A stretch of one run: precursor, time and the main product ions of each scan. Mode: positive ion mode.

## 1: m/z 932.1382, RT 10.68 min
447.291, 6
505.327, 7
679.454, 6
795.533, 7
902.617, 10
903.113, 7
930.630, 59
932.138, 999

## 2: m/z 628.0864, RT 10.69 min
216.921, 40
226.949, 74
313.197, 42
317.169, 108
389.247, 62
409.265, 60
438.284, 61
447.291, 85
467.306, 48
496.325, 47
505.331, 86
563.372, 63
609.409, 44
609.744, 45
621.413, 85
625.497, 89
626.494, 46
626.541, 43
628.084, 999

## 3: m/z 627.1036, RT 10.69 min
158.963, 393
216.920, 354
226.950, 880
313.195, 475
317.172, 935
380.245, 462
380.746, 394
389.246, 778
409.263, 528
438.286, 554
438.787, 360
447.290, 999
467.304, 516
496.327, 444
505.330, 734
563.368, 627
621.413, 819
622.416, 411
625.406, 368
625.491, 837

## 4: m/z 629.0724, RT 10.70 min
628.065, 45
628.400, 42
628.738, 883
629.072, 999
629.407, 659

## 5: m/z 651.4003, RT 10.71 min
158.960, 10
226.944, 28
337.093, 828
338.096, 155
339.098, 24
628.065, 28
628.342, 11
628.403, 36
628.739, 804
629.074, 999
629.406, 654
629.656, 10
629.742, 310
630.074, 65
630.407, 27
649.421, 18

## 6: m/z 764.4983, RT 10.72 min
158.958, 21
216.917, 21
226.944, 65
352.886, 12
422.865, 10
438.267, 9
447.268, 10
467.293, 13
496.313, 13
554.348, 11
628.740, 10
629.072, 11
629.744, 12
699.470, 15
728.965, 9
744.818, 64
745.153, 99
745.486, 54
745.830, 11
746.157, 17
750.977, 13
761.481, 40
761.733, 30
761.987, 42
762.238, 37
762.426, 11
762.485, 19
762.990, 10
764.499, 999

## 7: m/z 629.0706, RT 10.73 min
447.276, 5
629.070, 999

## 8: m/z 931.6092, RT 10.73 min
505.313, 6
563.354, 5
621.389, 5
679.430, 6
853.551, 5
931.608, 999

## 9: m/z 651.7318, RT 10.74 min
226.943, 20
243.929, 10
337.092, 690
338.095, 160
339.095, 24
608.401, 15
628.066, 39
628.398, 25
628.736, 955
628.923, 13
629.070, 999
629.183, 14
629.277, 11
629.338, 23
629.405, 690
629.740, 327
630.072, 107
630.403, 22
630.740, 11
648.417, 20
649.418, 11

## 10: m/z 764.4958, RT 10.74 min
117.087, 9
158.957, 13
216.914, 31
218.913, 16
226.943, 72
352.884, 11
409.254, 13
409.749, 8
467.290, 10
496.310, 13
525.335, 8
554.845, 9
628.739, 8
629.070, 9
699.453, 8
728.967, 8
744.817, 46
745.151, 75
745.492, 25
745.820, 16
750.729, 22
751.222, 8
761.489, 30
761.734, 29
761.986, 31
762.228, 15
762.486, 17
762.749, 8
762.978, 8
764.497, 999

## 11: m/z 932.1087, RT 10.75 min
447.276, 6
930.600, 15
932.108, 999

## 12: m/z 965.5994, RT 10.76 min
226.942, 31
352.886, 16
362.911, 13
420.869, 14
430.895, 12
556.835, 11
930.598, 17
931.391, 12
931.607, 991
932.108, 999
932.356, 12
932.610, 663
932.951, 10
933.010, 10
933.112, 282
933.536, 15
933.616, 78
934.115, 26
961.626, 11

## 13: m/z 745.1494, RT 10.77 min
129.983, 22
158.961, 33
186.115, 16
197.961, 15
226.943, 98
265.954, 71
270.967, 27
351.206, 16
371.226, 17
496.809, 15
628.731, 25
629.058, 16
703.492, 16
709.348, 36
716.451, 14
728.462, 43
728.717, 26
728.960, 28
729.209, 29
729.472, 23
741.457, 22
741.502, 20
741.979, 29
742.402, 18
742.467, 25
742.974, 19
743.261, 18
743.504, 45
745.147, 999

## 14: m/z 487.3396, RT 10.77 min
80.947, 27
90.972, 100
158.958, 132
216.913, 92
226.939, 42
485.283, 33
485.320, 37
487.341, 999

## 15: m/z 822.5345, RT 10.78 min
216.916, 6
226.941, 10
380.232, 7
409.248, 9
438.270, 14
447.279, 6
467.290, 7
467.793, 8
496.307, 8
525.330, 7
554.348, 10
554.847, 5
737.474, 6
802.848, 9
803.190, 10
803.525, 6
820.516, 9
820.772, 5
821.026, 6
822.536, 999

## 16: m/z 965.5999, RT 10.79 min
226.945, 19
362.908, 21
420.856, 10
430.899, 11
930.605, 14
931.608, 999
931.830, 14
932.110, 935
932.213, 11
932.483, 16
932.608, 652
932.998, 11
933.110, 307
933.619, 110
934.108, 16
961.629, 28
962.130, 31
962.621, 11

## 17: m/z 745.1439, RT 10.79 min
129.982, 37
158.959, 64
226.943, 199
265.952, 197
321.232, 41
401.922, 30
628.736, 71
629.078, 35
629.408, 51
709.346, 82
728.471, 35
728.714, 53
729.219, 24
729.451, 45
741.474, 53
741.975, 26
742.128, 51
742.477, 49
742.970, 54
743.473, 68
743.557, 77
745.149, 999

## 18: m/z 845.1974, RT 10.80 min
158.958, 23
226.944, 27
265.950, 14
795.519, 15
802.850, 14
803.196, 26
809.256, 13
821.402, 14
821.746, 14
821.904, 13
822.201, 878
822.332, 22
822.535, 999
822.752, 20
822.870, 746
823.205, 461
823.413, 19
823.536, 220
823.877, 82
824.219, 24
841.543, 43
841.614, 17
841.806, 15
841.882, 55
842.037, 15
842.209, 44
842.280, 17
842.552, 84
842.780, 16
842.876, 31
843.191, 18
843.498, 19
843.558, 21

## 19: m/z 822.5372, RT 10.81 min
117.086, 6
226.943, 7
409.254, 7
438.273, 9
447.277, 6
467.291, 9
496.316, 11
496.805, 6
525.333, 7
554.344, 6
554.851, 7
685.489, 5
764.500, 6
802.865, 5
803.190, 6
803.529, 5
819.524, 7
820.262, 6
820.518, 7
820.772, 6
822.537, 999

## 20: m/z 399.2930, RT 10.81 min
129.982, 110
226.945, 16
396.438, 27
397.274, 23
397.445, 20
399.294, 999

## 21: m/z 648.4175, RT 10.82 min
158.959, 12
226.941, 23
337.092, 689
338.095, 102
628.737, 999
628.885, 11
629.071, 821
629.182, 10
629.407, 443
629.740, 173
630.071, 47
645.426, 10
648.417, 450

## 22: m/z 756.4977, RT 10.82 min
117.087, 21
186.118, 23
216.915, 39
226.944, 110
262.244, 22
351.210, 24
352.883, 18
389.237, 23
409.251, 27
429.266, 16
438.276, 18
445.211, 27
447.272, 33
467.301, 21
496.815, 26
525.331, 19
712.356, 45
737.472, 19
739.714, 21
739.973, 40
740.228, 19
740.459, 22
753.465, 33
753.592, 147
753.977, 23
754.156, 23
754.232, 28
754.492, 72
754.597, 104
754.733, 41
754.815, 27
754.984, 26
756.499, 999

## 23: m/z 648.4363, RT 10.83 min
226.950, 28
337.102, 960
338.106, 134
339.110, 11
389.251, 14
447.294, 12
467.304, 11
628.607, 15
628.654, 20
628.756, 999
628.858, 12
629.089, 888
629.335, 16
629.423, 447
629.757, 189
630.091, 63
646.766, 14
648.437, 958

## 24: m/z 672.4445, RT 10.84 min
90.974, 42
129.985, 133
158.965, 51
197.973, 76
226.948, 154
265.960, 202
331.197, 37
385.233, 36
389.244, 35
461.272, 37
621.414, 32
628.754, 581
629.088, 496
629.422, 312
629.764, 166
630.091, 42
647.431, 162
647.761, 237
648.004, 67
648.101, 754
648.435, 999
648.770, 322
648.914, 34
649.109, 181
649.459, 54
669.478, 51
669.543, 48
669.843, 35
669.945, 206
670.199, 347
670.445, 320
670.695, 179
672.445, 802

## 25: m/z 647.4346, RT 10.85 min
226.949, 26
337.102, 959
338.103, 93
447.290, 18
563.374, 18
621.411, 24
628.753, 999
628.910, 17
629.088, 933
629.319, 18
629.425, 392
629.759, 127
630.093, 34
644.422, 17
645.451, 20
647.432, 474

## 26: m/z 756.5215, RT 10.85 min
117.090, 25
158.963, 21
216.920, 43
226.949, 134
265.960, 18
351.218, 14
380.739, 17
438.281, 27
438.787, 18
445.217, 31
447.290, 23
467.308, 45
496.324, 31
525.344, 42
554.364, 32
554.866, 17
583.385, 24
621.406, 15
711.373, 20
712.373, 47
737.489, 16
739.737, 36
739.988, 45
740.245, 21
753.502, 49
753.605, 162
754.007, 27
754.162, 22
754.240, 15
754.505, 52
754.614, 126
754.754, 27
754.831, 21
756.521, 999

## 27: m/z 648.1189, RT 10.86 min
226.955, 13
337.052, 10
337.110, 362
338.113, 43
389.260, 6
409.272, 8
438.294, 8
447.298, 9
467.318, 6
505.346, 7
628.664, 7
628.771, 214
629.105, 228
629.440, 102
629.778, 51
630.108, 12
648.118, 999

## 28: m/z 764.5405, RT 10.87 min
158.967, 6
186.127, 6
216.926, 9
226.956, 24
380.251, 5
409.272, 9
438.298, 5
447.295, 8
496.338, 8
525.362, 6
583.409, 5
740.832, 6
745.194, 5
745.528, 5
750.776, 5
761.524, 18
761.593, 9
761.778, 13
762.023, 17
762.285, 5
762.517, 7
762.610, 6
764.540, 999

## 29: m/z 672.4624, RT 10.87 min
129.990, 68
158.969, 39
226.958, 57
265.968, 119
628.768, 116
629.111, 131
629.440, 48
629.772, 46
630.103, 26
647.453, 101
647.784, 131
648.118, 999
648.304, 15
648.353, 32
648.456, 896
648.789, 529
649.123, 228
649.454, 54
649.798, 22
651.955, 16
669.458, 50
669.967, 101
670.068, 17
670.216, 186
670.467, 154
670.588, 20
670.719, 90
672.461, 395

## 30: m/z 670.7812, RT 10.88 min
90.979, 28
129.988, 41
158.967, 36
226.956, 74
265.968, 88
287.152, 32
325.204, 25
365.145, 32
385.237, 23
401.947, 20
628.779, 101
629.105, 112
629.438, 56
629.771, 36
642.108, 21
647.447, 179
647.784, 131
648.024, 20
648.119, 964
648.274, 21
648.333, 21
648.453, 999
648.789, 742
649.123, 331
649.454, 118
649.793, 33
651.701, 25
667.470, 28
667.576, 40
668.143, 20

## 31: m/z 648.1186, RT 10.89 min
337.110, 171
338.113, 23
409.277, 7
447.299, 7
628.770, 61
629.105, 64
629.439, 28
629.775, 9
648.118, 999

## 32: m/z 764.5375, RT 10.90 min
158.966, 5
216.926, 9
218.922, 6
226.956, 25
438.292, 9
447.298, 7
467.322, 8
467.818, 7
496.341, 10
525.360, 8
621.424, 6
679.469, 5
729.008, 6
737.511, 6
751.008, 5
761.533, 6
761.773, 8
762.023, 12
762.286, 8
762.541, 7
764.539, 999

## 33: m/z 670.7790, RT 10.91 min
158.968, 25
197.977, 15
226.957, 52
265.969, 39
287.148, 11
628.766, 28
629.110, 22
629.437, 28
642.119, 11
647.448, 73
647.784, 99
648.117, 771
648.268, 10
648.454, 999
648.613, 17
648.652, 15
648.787, 575
648.920, 12
648.991, 10
649.122, 286
649.381, 11
649.457, 106
649.700, 12
649.799, 37
651.956, 10
667.471, 20
667.591, 20

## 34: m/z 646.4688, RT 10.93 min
117.091, 67
226.955, 65
337.110, 999
380.255, 75
389.258, 109
409.276, 89
438.300, 87
447.300, 130
467.318, 106
496.343, 90
496.846, 85
505.343, 144
554.379, 67
563.387, 99
621.435, 131
628.777, 158
629.111, 156

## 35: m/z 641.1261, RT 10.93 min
99.084, 37
117.094, 49
215.148, 35
226.956, 58
313.201, 53
351.233, 53
371.247, 58
380.254, 115
380.755, 67
389.257, 100
409.274, 74
409.779, 53
438.297, 76
438.799, 42
447.299, 105
467.319, 79
467.821, 44
495.329, 33
496.338, 67
496.841, 57
505.343, 47
525.365, 74
554.373, 35
563.389, 43
574.405, 35
583.910, 38
621.426, 49
622.431, 47
638.104, 999
638.436, 939
638.622, 66
638.773, 627
638.957, 46
639.107, 306
639.440, 104
639.527, 45

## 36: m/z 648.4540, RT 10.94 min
337.111, 58
338.114, 6
447.297, 5
648.454, 999

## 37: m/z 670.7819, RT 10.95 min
158.968, 13
226.954, 20
265.969, 18
647.449, 42
647.778, 42
647.978, 11
648.025, 28
648.120, 909
648.289, 13
648.454, 999
648.574, 11
648.789, 694
649.124, 322
649.457, 118
649.786, 40
667.471, 10
667.581, 14

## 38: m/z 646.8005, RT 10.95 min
313.203, 50
337.111, 999
338.116, 50
380.251, 56
389.258, 87
409.276, 66
438.294, 115
447.302, 117
467.315, 63
467.820, 58
496.337, 60
505.342, 89
563.381, 98
621.428, 129
628.777, 51
643.237, 57

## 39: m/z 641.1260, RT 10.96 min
117.093, 74
175.138, 54
186.129, 44
226.955, 71
233.181, 45
313.207, 57
331.218, 76
351.228, 52
371.243, 49
380.256, 159
380.758, 70
389.259, 93
409.275, 169
409.774, 71
438.296, 162
438.799, 78
447.299, 90
448.307, 60
467.318, 117
467.821, 65
496.336, 82
496.842, 57
505.350, 58
525.360, 57
525.860, 52
622.437, 55
622.685, 61
623.100, 58
623.430, 55
638.103, 957
638.439, 999
638.636, 56
638.773, 715
638.968, 52
639.104, 236
639.441, 122

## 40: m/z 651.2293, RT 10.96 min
337.110, 41
647.781, 26
648.119, 884
648.454, 999
648.788, 653
649.122, 304
649.457, 114

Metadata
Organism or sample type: Homo sapiens
Instrument: impact
Method: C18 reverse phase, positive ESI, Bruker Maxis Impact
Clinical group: type 1 diabetes
Material: feces
Extract: methanol-water (1:1)
Study: SEED Grants - - Fecal
MassIVE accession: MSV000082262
